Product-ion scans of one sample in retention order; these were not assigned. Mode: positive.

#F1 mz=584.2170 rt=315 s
112.112   7, 171.008   9, 188.114   7, 214.158   9, 269.081   100, 270.089   9, 270.106   18, 270.121   20, 271.121   8, 316.179   10, 337.070   9, 378.175   7, 391.102   18, 416.159   8, 437.238   19, 450.243   7, 450.745   10, 527.111   10, 538.283   12, 545.748   6, 567.139   7, 576.793   9

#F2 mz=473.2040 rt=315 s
84.081   6, 112.096   7, 142.091   10, 155.109   5, 172.103   5, 175.077   5, 182.003   9, 207.065   6, 215.130   18, 215.139   10, 234.108   16, 234.124   31, 243.095   6, 263.115   6, 280.116   6, 374.202   8, 391.135   6, 420.331   6, 427.226   100, 428.227   23, 447.235   15, 473.207   20

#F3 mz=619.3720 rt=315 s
89.059   31, 89.064   17, 99.081   8, 116.044   11, 131.066   6, 133.086   100, 134.089   4, 143.110   6, 151.098   4, 177.107   5, 177.115   15, 240.164   6, 265.165   4, 283.178   12, 327.202   15, 327.213   4, 341.339   5, 512.783   4, 587.287   9, 588.640   4, 597.296   4, 614.617   4

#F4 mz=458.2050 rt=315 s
69.071   43, 114.088   56, 133.083   65, 133.090   38, 149.078   47, 188.109   70, 208.132   74, 219.088   48, 227.178   42, 254.217   60, 260.096   46, 281.189   59, 341.063   47, 347.108   42, 360.241   45, 392.188   44, 415.192   41, 422.245   50, 427.211   52, 428.725   96, 429.237   100, 440.266   96

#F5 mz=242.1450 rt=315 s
69.069   7, 81.070   15, 83.084   12, 83.090   10, 96.082   71, 97.063   14, 97.069   11, 97.081   9, 100.112   19, 114.091   100, 124.074   32, 124.085   22, 125.058   45, 125.067   43, 134.098   39, 142.090   10, 161.078   8, 161.111   33, 182.155   7, 196.166   28, 196.180   11, 197.177   9

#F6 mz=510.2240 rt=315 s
70.067   6, 112.118   7, 114.093   5, 139.071   11, 147.077   5, 165.087   5, 166.102   8, 173.097   7, 183.103   36, 207.074   6, 234.113   20, 244.162   5, 246.189   5, 264.158   100, 317.189   8, 347.149   5, 369.280   7, 386.009   5, 411.187   5, 438.061   5, 492.241   9, 493.238   6

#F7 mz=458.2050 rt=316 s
101.897   23, 109.100   23, 112.113   29, 114.096   26, 121.107   40, 126.057   44, 149.024   23, 161.099   31, 166.087   32, 174.086   58, 208.139   42, 216.099   23, 235.153   38, 275.157   29, 288.157   23, 293.082   46, 296.145   32, 321.260   25, 377.243   29, 422.258   78, 428.731   75, 440.272   100

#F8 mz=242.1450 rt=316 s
69.067   8, 72.080   9, 79.052   5, 81.062   5, 81.070   10, 83.083   14, 83.091   5, 92.030   6, 96.081   38, 97.068   20, 100.112   12, 114.092   42, 114.101   7, 124.077   33, 125.060   100, 125.067   30, 134.096   30, 142.087   16, 158.103   7, 161.109   36, 169.104   6, 196.170   51

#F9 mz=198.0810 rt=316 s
70.017   4, 70.029   20, 70.036   14, 70.063   4, 83.086   7, 83.093   9, 89.942   5, 98.022   100, 98.032   36, 99.008   36, 99.031   5, 112.994   5, 115.056   21, 116.076   5, 116.973   20, 127.051   8, 127.060   9, 153.073   10, 155.051   9, 156.085   8, 168.024   5, 183.099   5

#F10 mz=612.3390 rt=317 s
136.083   49, 137.030   36, 155.098   38, 197.164   34, 288.126   47, 291.157   44, 346.147   47, 370.109   63, 371.219   43, 426.692   43, 450.966   66, 481.247   44, 484.278   39, 496.244   63, 529.131   51, 531.946   56, 574.157   36, 583.251   44, 590.909   45, 594.195   45, 594.319   47, 595.149   100

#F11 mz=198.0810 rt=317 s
70.028   10, 72.984   3, 77.043   3, 80.015   4, 83.084   4, 89.036   3, 93.018   4, 98.025   100, 99.007   19, 99.017   10, 99.030   4, 105.071   4, 115.058   9, 115.986   4, 116.981   4, 156.105   4

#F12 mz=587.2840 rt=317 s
206.130   100, 230.042   47, 231.231   51, 242.164   78, 285.157   57, 303.173   49, 323.195   49, 347.152   54, 374.175   51, 390.184   55, 400.066   76, 401.232   54, 431.286   99, 455.238   49, 469.203   49, 486.250   61, 497.024   87, 508.209   58, 525.365   87, 546.245   53, 556.265   49, 569.304   72

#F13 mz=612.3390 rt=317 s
133.087   53, 187.072   38, 214.131   61, 232.144   63, 244.091   41, 245.095   46, 312.197   46, 351.143   42, 400.197   47, 410.139   52, 446.350   100, 465.851   48, 473.135   41, 514.217   49, 529.240   40, 538.205   38, 541.404   41, 572.408   53, 585.241   67, 594.225   48, 594.370   61, 595.357   59

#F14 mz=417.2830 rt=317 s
300.195   4, 317.229   17, 318.205   10, 318.216   17, 319.211   5, 335.233   100, 336.239   6

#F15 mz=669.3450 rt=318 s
111.048   100, 238.087   52, 243.069   66, 269.108   52, 326.185   68, 331.151   52, 331.189   71, 367.227   50, 372.215   54, 381.079   68, 383.239   50, 508.314   57, 518.672   57, 540.719   55, 571.129   54, 586.831   70, 624.785   59, 631.761   55, 639.338   80, 647.391   87, 651.377   61, 660.369   84

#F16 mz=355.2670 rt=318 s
100.110   4, 108.090   5, 112.113   100, 113.111   5, 113.117   10, 148.109   4, 149.025   5, 149.075   5, 180.173   5, 190.129   7, 196.170   5, 208.173   25, 220.172   6, 226.173   4, 226.183   18, 238.174   5, 238.191   9, 274.074   8, 283.137   5, 283.249   5, 307.249   5, 319.235   9

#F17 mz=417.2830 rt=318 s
317.225   24, 318.211   26, 335.233   100, 336.238   19

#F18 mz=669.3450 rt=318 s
269.090   89, 306.221   82, 342.131   82, 351.192   75, 359.734   55, 362.171   98, 364.296   82, 372.131   53, 498.274   55, 513.151   80, 531.689   91, 542.930   55, 551.222   62, 564.308   65, 571.242   69, 579.346   80, 613.504   55, 622.318   84, 647.793   60, 647.951   84, 652.079   58, 664.471   100

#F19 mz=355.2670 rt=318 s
107.084   10, 112.112   100, 112.119   44, 113.120   7, 114.092   7, 151.077   8, 180.175   11, 181.163   16, 183.119   8, 220.171   10, 226.183   27, 227.182   16, 227.196   8, 229.138   7, 238.189   9, 238.231   14, 263.126   11, 273.128   8, 289.129   9, 309.172   14, 311.149   10, 321.182   8

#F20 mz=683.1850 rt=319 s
315.087   100, 316.090   13, 316.105   5, 683.194   7

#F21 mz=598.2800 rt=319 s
184.074   100, 185.077   7, 519.345   3

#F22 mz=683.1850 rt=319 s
315.087   100, 316.092   12

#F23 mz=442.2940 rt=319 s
100.110   16, 100.119   18, 112.114   54, 114.087   19, 114.097   78, 135.039   17, 180.137   16, 187.081   16, 207.079   15, 228.162   15, 229.068   100, 256.195   34, 259.110   24, 268.146   15, 269.054   20, 297.081   58, 297.254   25, 370.255   59, 371.254   27, 403.174   15, 414.241   18, 425.171   16

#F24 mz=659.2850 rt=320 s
97.032   84, 156.103   51, 188.107   54, 203.053   54, 253.093   46, 275.161   49, 283.113   80, 313.080   57, 390.182   46, 407.214   64, 433.702   100, 439.211   45, 465.653   49, 469.194   84, 534.339   61, 600.404   66, 613.298   55, 614.297   57, 614.397   50, 631.305   65, 641.836   49, 642.314   49

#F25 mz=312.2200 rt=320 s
67.054   8, 71.052   5, 81.076   8, 95.085   10, 110.100   4, 134.101   4, 137.096   6, 150.980   4, 153.132   6, 170.039   4, 194.155   100, 195.159   9, 212.160   13, 212.171   18, 213.173   8, 230.179   6, 235.131   4, 252.185   6, 269.087   4, 269.173   4, 294.236   5, 298.047   10

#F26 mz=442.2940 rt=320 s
97.069   23, 114.089   54, 114.095   45, 115.078   20, 123.094   22, 229.065   79, 229.072   34, 230.072   24, 254.842   31, 255.125   21, 256.191   32, 256.204   42, 257.194   27, 259.136   43, 262.165   28, 297.081   97, 298.082   39, 352.241   100, 352.256   42, 370.251   50, 370.262   40, 442.290   67

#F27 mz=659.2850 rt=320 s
246.134   48, 248.102   55, 269.085   72, 313.085   51, 346.175   44, 376.389   53, 391.229   40, 411.057   57, 422.140   49, 439.143   53, 487.115   100, 497.296   40, 530.897   47, 538.877   49, 578.424   71, 596.278   44, 599.247   40, 600.779   40, 601.202   44, 629.249   39, 641.423   64, 642.256   40

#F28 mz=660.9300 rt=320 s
137.102   62, 147.070   87, 159.106   61, 270.096   61, 365.060   43, 379.106   72, 414.186   42, 429.111   49, 442.690   49, 451.161   49, 494.157   87, 501.201   100, 502.203   80, 526.233   54, 539.856   45, 590.247   45, 591.747   70, 604.487   67, 615.300   48, 616.178   61, 633.347   65, 652.805   48

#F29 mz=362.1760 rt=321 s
112.111   24, 112.117   35, 114.095   14, 125.101   11, 152.116   11, 154.088   13, 175.121   20, 177.070   11, 195.188   10, 208.114   12, 216.113   100, 218.162   11, 221.162   13, 227.152   12, 236.165   14, 244.110   44, 262.149   12, 265.116   14, 305.100   34, 321.176   26, 322.178   11, 344.200   13

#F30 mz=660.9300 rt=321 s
98.059   28, 317.020   55, 373.705   30, 393.124   41, 411.980   36, 439.296   33, 469.227   28, 472.285   63, 473.318   34, 498.228   100, 517.399   33, 540.753   54, 581.887   31, 626.333   51, 627.317   31, 630.271   32, 639.869   32, 643.392   40, 644.358   27, 651.861   38

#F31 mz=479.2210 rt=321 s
149.020   11, 149.027   24, 179.031   16, 207.063   100, 207.075   18, 208.070   20, 215.057   24, 247.055   13, 253.127   11, 265.107   79, 273.100   25, 308.238   9, 334.211   9, 368.241   11, 375.109   20, 393.272   11, 421.113   18, 450.233   19, 450.247   49, 450.740   37, 462.226   18, 462.308   9

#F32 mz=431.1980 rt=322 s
95.091   67, 100.111   63, 112.112   65, 121.065   60, 197.062   100, 201.137   87, 215.093   65, 227.085   68, 239.165   75, 242.212   60, 246.167   63, 247.167   85, 262.151   70, 296.231   68, 330.010   78, 350.184   75, 396.191   82, 403.130   58, 413.213   73, 414.185   63, 414.237   85, 414.279   65

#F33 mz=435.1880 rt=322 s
83.086   11, 97.104   14, 100.113   19, 100.120   14, 112.111   10, 121.074   8, 153.052   8, 166.132   11, 203.129   12, 238.145   41, 238.214   11, 255.244   100, 256.248   30, 265.112   14, 307.134   9, 321.175   9, 325.157   9, 335.243   20, 337.246   53, 337.261   15, 388.213   11, 435.194   18

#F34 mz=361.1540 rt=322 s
112.111   22, 112.117   35, 121.104   32, 151.123   52, 154.091   28, 199.118   20, 215.104   27, 235.149   23, 236.168   45, 244.139   20, 247.142   22, 262.152   33, 262.193   33, 263.120   35, 263.134   41, 275.213   22, 279.172   43, 280.185   23, 280.195   50, 301.187   36, 321.166   100, 343.286   22

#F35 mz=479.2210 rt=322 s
149.025   45, 150.038   16, 179.029   14, 179.039   20, 207.065   100, 208.074   19, 237.110   23, 255.089   36, 265.113   91, 266.123   15, 273.092   17, 277.231   15, 305.104   19, 319.148   14, 363.150   18, 396.212   16, 398.228   21, 407.152   13, 436.146   20, 444.202   16, 450.245   76, 451.245   13

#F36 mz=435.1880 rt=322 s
70.071   4, 95.087   4, 100.112   11, 100.119   10, 112.118   5, 184.122   4, 207.064   4, 223.148   8, 238.144   14, 238.217   13, 255.244   100, 256.254   19, 265.111   4, 271.172   5, 308.170   5, 314.183   4, 337.254   15, 337.263   6, 338.256   7, 353.246   8, 363.237   8, 417.287   4

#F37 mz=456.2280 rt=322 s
70.065   41, 70.070   24, 95.056   9, 112.087   36, 112.119   9, 136.081   13, 155.090   10, 155.099   10, 203.147   8, 213.055   8, 213.062   8, 218.088   9, 222.187   12, 255.243   21, 277.228   100, 331.223   8, 359.230   83, 375.171   9, 377.246   10, 438.256   8, 439.263   8, 456.227   12

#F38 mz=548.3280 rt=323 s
121.048   26, 184.077   100, 208.138   26, 210.104   41, 276.166   54, 296.892   37, 302.193   30, 360.106   25, 362.151   31, 364.108   26, 381.219   28, 412.263   39, 417.135   26, 436.262   26, 449.715   26, 471.189   34, 488.228   39, 489.251   47, 509.241   38, 530.339   38, 532.251   32, 532.359   35

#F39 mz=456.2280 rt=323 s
70.065   17, 112.084   20, 112.089   16, 112.110   7, 112.115   9, 113.097   7, 130.058   8, 173.147   7, 230.238   7, 233.098   8, 255.246   19, 255.259   9, 271.076   7, 277.220   49, 277.234   50, 314.239   7, 331.236   20, 343.180   8, 359.230   100, 411.719   7, 420.277   12, 456.225   7

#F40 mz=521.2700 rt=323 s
112.113   50, 144.068   57, 266.931   38, 292.116   37, 344.195   43, 377.158   40, 422.181   37, 424.175   42, 512.886   100

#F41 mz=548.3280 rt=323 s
104.105   35, 104.113   23, 148.124   27, 153.070   25, 156.103   28, 182.055   27, 182.089   24, 245.151   25, 247.156   35, 260.146   29, 265.124   100, 267.180   25, 294.154   38, 300.082   56, 350.012   23, 364.221   27, 373.142   24, 375.037   23, 405.345   30, 407.214   25, 443.309   46, 446.102   38

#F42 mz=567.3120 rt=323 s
112.112   36, 114.089   33, 155.093   46, 181.127   33, 197.138   43, 218.167   44, 239.870   31, 253.078   40, 269.146   39, 269.189   49, 370.171   38, 403.210   37, 424.244   36, 452.152   31, 497.701   100, 508.276   31, 522.314   48, 524.685   36, 536.210   42, 549.233   44, 550.324   69, 553.714   49

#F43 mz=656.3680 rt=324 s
89.064   21, 156.105   26, 210.033   23, 216.133   61, 229.167   30, 242.156   34, 254.105   39, 287.157   36, 296.085   55, 299.058   31, 388.146   28, 460.218   24, 462.787   30, 499.316   44, 501.743   31, 520.239   21, 556.906   33, 558.251   42, 607.783   100, 608.412   39, 629.868   23, 648.448   29

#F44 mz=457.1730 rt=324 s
80.064   16, 102.058   10, 112.110   12, 130.076   27, 149.023   12, 161.099   13, 166.123   15, 172.163   11, 177.102   11, 236.161   15, 244.135   12, 277.227   89, 277.243   17, 296.260   16, 303.691   17, 352.132   11, 359.233   100, 360.242   29, 365.145   11, 367.162   13, 395.211   15, 438.400   17

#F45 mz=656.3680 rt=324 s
108.049   5, 112.112   5, 146.089   6, 195.137   4, 241.164   7, 245.173   5, 313.116   4, 366.078   8, 500.234   4, 555.373   3, 572.163   3, 574.289   5, 575.197   3, 584.269   4, 585.913   4, 590.679   3, 607.812   4, 633.969   3, 634.441   4, 638.346   4, 650.746   5, 656.375   100

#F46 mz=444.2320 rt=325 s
142.121   58, 142.142   73, 207.064   52, 210.153   71, 217.099   50, 229.079   52, 235.158   52, 242.221   44, 243.040   73, 262.160   65, 280.117   44, 283.127   47, 311.073   55, 313.084   53, 317.140   50, 344.071   80, 345.182   56, 345.247   69, 382.301   49, 401.193   100, 403.247   61, 408.362   77

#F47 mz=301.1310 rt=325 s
112.077   11, 123.055   14, 131.088   14, 132.085   15, 137.058   40, 138.072   12, 146.104   12, 162.126   30, 165.098   12, 187.094   12, 189.051   12, 202.124   22, 219.048   100, 220.109   13, 220.136   20, 220.174   49, 246.119   14, 255.152   13, 255.161   22, 256.171   16, 259.149   12, 301.128   51

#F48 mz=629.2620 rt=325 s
147.124   9, 162.093   11, 315.149   9, 331.729   9, 335.243   9, 347.058   8, 368.098   8, 379.174   9, 391.197   14, 437.230   8, 475.142   10, 482.260   8, 517.353   9, 518.259   9, 543.265   10, 582.326   11, 596.020   12, 608.330   12, 611.106   28, 611.404   11, 620.430   12, 629.258   100

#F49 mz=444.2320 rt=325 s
89.061   16, 112.117   47, 124.118   15, 133.089   16, 135.087   18, 142.122   21, 193.096   14, 196.176   22, 207.064   14, 242.229   20, 251.099   17, 267.184   21, 276.224   58, 287.169   13, 305.158   13, 320.231   26, 337.736   16, 358.107   21, 381.192   20, 409.367   13, 410.197   19, 444.232   100

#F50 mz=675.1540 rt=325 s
84.079   25, 149.024   27, 228.124   26, 237.165   31, 307.057   100, 308.064   48, 391.097   26, 409.197   31, 419.155   24, 446.291   24, 502.243   32, 617.124   38, 653.354   25, 653.402   26

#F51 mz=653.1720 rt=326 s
285.076   100, 286.080   11

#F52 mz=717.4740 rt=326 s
145.031   3, 281.073   1, 327.979   1, 339.155   2, 341.209   2, 415.398   1, 438.141   1, 445.092   1, 453.895   4, 480.168   1, 491.109   1, 501.296   1, 540.280   1, 549.151   3, 568.278   3, 624.542   1, 633.270   1, 633.826   1, 648.819   1, 672.319   1, 674.463   3, 717.484   100

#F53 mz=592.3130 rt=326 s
148.100   57, 207.066   30, 270.128   22, 278.170   26, 316.183   39, 317.199   34, 347.226   22, 397.736   56, 400.954   22, 408.281   28, 412.167   39, 428.209   31, 448.222   100, 455.815   32, 459.136   30, 464.825   72, 532.278   57, 543.855   38, 548.254   21, 575.289   24, 583.885   29, 592.308   66

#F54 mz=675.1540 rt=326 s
112.116   21, 126.059   30, 133.086   24, 252.163   38, 307.062   100, 307.077   34, 480.531   21, 484.101   31, 492.726   25, 494.268   23, 494.974   26, 498.346   23, 510.249   28, 575.022   28, 584.842   21, 594.073   28, 608.596   47, 629.166   38, 670.676   40

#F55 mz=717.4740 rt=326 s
175.084   48, 243.122   65, 247.134   49, 303.218   41, 342.169   38, 355.085   51, 361.159   51, 440.177   53, 470.082   52, 483.114   48, 505.686   59, 508.298   41, 580.416   48, 607.759   84, 627.751   51, 632.250   56, 644.332   62, 653.913   57, 670.787   49, 673.277   60, 709.312   100, 709.771   60

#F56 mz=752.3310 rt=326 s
110.070   3, 156.077   22, 157.080   2, 259.141   1, 295.144   2, 319.146   3, 320.138   1, 321.123   4, 400.108   1, 406.224   3, 429.233   1, 432.223   10, 433.223   3, 434.214   1, 458.210   2, 493.773   1, 549.154   1, 577.276   4, 626.909   2, 632.340   1, 734.321   2, 752.340   100

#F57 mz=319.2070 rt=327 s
137.069   9, 146.090   3, 164.143   4, 167.043   4, 174.124   3, 174.135   4, 191.152   3, 192.140   100, 193.137   6, 208.124   3, 219.157   7, 220.129   4, 220.149   4, 237.157   10, 237.169   14, 238.159   3, 260.159   3, 272.129   4, 301.190   9, 301.231   3, 303.176   4

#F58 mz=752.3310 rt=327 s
110.071   4, 110.076   2, 112.115   1, 156.077   13, 319.133   1, 319.143   2, 321.123   2, 406.211   1, 432.228   19, 433.227   4, 434.204   2, 548.280   1, 577.274   4, 604.196   1, 650.248   2, 690.799   1, 690.983   1, 734.343   1, 735.522   1, 743.345   1, 744.030   1, 752.337   100

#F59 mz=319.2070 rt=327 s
97.035   5, 110.061   10, 113.113   5, 137.079   13, 138.057   6, 155.081   4, 155.089   7, 177.096   4, 192.141   100, 193.140   8, 219.150   17, 220.105   5, 220.140   5, 237.162   44, 252.192   4, 256.085   4, 262.122   8, 278.231   5, 283.215   4, 290.206   5, 301.238   7, 319.210   31

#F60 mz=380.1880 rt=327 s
111.088   41, 112.112   86, 157.092   46, 163.077   76, 172.129   100, 175.078   44, 176.078   43, 191.116   37, 196.141   35, 197.171   54, 199.141   44, 224.157   42, 254.151   44, 276.176   39, 281.084   37, 299.133   45, 299.151   37, 300.164   48, 321.225   50, 327.134   35, 331.232   35, 339.107   37

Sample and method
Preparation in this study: Root exudates analyzed by UPLC coupled to Xevo G2-XS Q-TOF mass spectrometer in fast DDA mode.
Run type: pooled QC
Data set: CoverCrop RootExudates LCMS/MS DDA
Keywords: cover crops
